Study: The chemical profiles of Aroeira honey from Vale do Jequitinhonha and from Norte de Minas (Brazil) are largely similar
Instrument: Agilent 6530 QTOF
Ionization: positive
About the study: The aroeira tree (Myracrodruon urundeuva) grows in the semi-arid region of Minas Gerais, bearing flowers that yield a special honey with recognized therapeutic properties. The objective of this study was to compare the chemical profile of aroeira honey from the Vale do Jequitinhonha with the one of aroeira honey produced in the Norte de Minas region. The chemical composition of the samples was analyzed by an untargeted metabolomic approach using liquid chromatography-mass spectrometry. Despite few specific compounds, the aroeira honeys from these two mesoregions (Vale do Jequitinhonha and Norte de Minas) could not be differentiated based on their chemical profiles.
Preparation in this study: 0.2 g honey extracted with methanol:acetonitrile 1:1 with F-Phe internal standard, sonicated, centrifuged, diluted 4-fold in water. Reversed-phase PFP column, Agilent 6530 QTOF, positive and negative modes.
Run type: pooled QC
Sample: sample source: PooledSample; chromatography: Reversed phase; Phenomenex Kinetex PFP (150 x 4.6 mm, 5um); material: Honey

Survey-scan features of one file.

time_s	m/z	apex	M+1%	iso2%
207	110.069	1.4e3	-	-
207	125.927	1.2e3	-	-
207	179.071	1.2e3	-	-
208	128.952	2.9e3	-	-
208	134.061	2.0e3	-	-
208	167.034	1.2e3	-	-
208	329.172	1.6e3	33	-
208	279.162	1.5e3	-	-
209	315.157	1.4e3	-	-
209	273.186	1.1e3	-	-
211	146.083	1.4e3	-	-
212	270.966	1.5e3	-	-
212	149.061	1.4e3	-	-
212	161.060	1.9e3	-	-
212	140.960	1.6e3	-	-
212	110.069	1.4e3	-	-
212	179.071	1.3e3	-	-
212	107.049	1.2e3	-	-
212	237.154	1.2e3	-	-
212	116.929	1.1e3	-	-
213	122.964	1.3e3	-	-
213	252.957	1.2e3	-	-
213	441.802	1.3e3	-	-
214	141.959	1.4e3	-	-
214	175.919	1.2e3	-	-
215	136.061	1.3e3	-	-
215	102.128	1.1e3	-	-
216	240.943	2.5e3	-	-
216	170.996	2.6e3	-	-
217	167.030	1.3e3	-	-
217	250.087	1.2e3	-	-
218	244.942	1.7e3	-	-
218	262.130	1.6e3	-	-
218	186.970	1.4e3	-	-
219	219.047	1.7e3	-	-
220	134.059	1.3e3	-	-
220	127.072	1.1e3	-	-
220	196.954	1.1e3	-	-
220	274.094	1.6e3	-	-
221	226.071	1.1e3	-	-
221	109.944	2.1e3	-	-
221	122.967	2.0e3	-	-
222	238.071	2.8e3	21	-
222	122.097	2.4e3	-	-
222	125.929	1.1e3	-	-
222	140.955	1.4e3	-	-
223	137.046	3.7e3	-	-
223	279.159	1.6e3	-	-
223	167.998	1.2e3	-	-
223	113.061	1.1e3	-	-
223	104.009	1.7e3	-	-
223	109.101	1.2e3	-	-
223	315.157	1.2e3	-	-
224	180.973	1.1e3	-	-
225	166.959	1.4e3	-	-
225	158.117	1.1e3	-	-
226	167.034	1.7e3	-	-
226	134.893	1.5e3	-	-
226	204.056	1.5e3	-	-
227	276.147	1.3e3	-	-
227	116.071	2.6e3	-	-
227	120.954	2.1e3	-	-
227	316.994	1.4e3	-	-
228	179.072	1.2e3	-	-
230	250.086	1.2e3	-	-
230	110.072	1.8e3	-	-
230	120.955	1.7e3	-	-
230	441.298	1.5e3	-	-
230	241.027	1.2e3	-	-
231	152.071	1.3e3	-	-
231	180.975	1.1e3	-	-
231	126.949	1.9e3	-	-
232	152.984	1.3e3	-	-
233	204.055	1.1e3	-	-
234	122.096	4.1e3	-	-
234	109.944	2.5e3	-	-
234	167.034	2.3e3	-	-
234	279.159	2.0e3	-	-
234	315.154	1.9e3	34	-
234	122.965	1.5e3	-	-
234	254.996	1.4e3	-	-
234	579.293	1.1e3	-	-
234	116.976	4.6e3	-	-
234	121.029	2.8e3	16	-
234	329.172	2.2e3	26	-
234	265.024	2.2e3	-	-
235	130.050	4.6e3	-	-
235	113.034	3.3e3	-	-
235	393.298	2.8e3	27	-
235	110.070	1.9e3	-	-
235	353.301	1.6e3	-	-
235	419.318	1.2e3	-	-
235	273.185	1.2e3	-	-
236	167.996	1.2e3	-	-
236	137.965	1.2e3	-	-
237	392.289	1.1e3	-	-
237	179.071	1.3e3	-	-
238	140.986	1.4e3	-	-
238	216.982	1.2e3	-	-
238	137.046	5.0e3	-	-
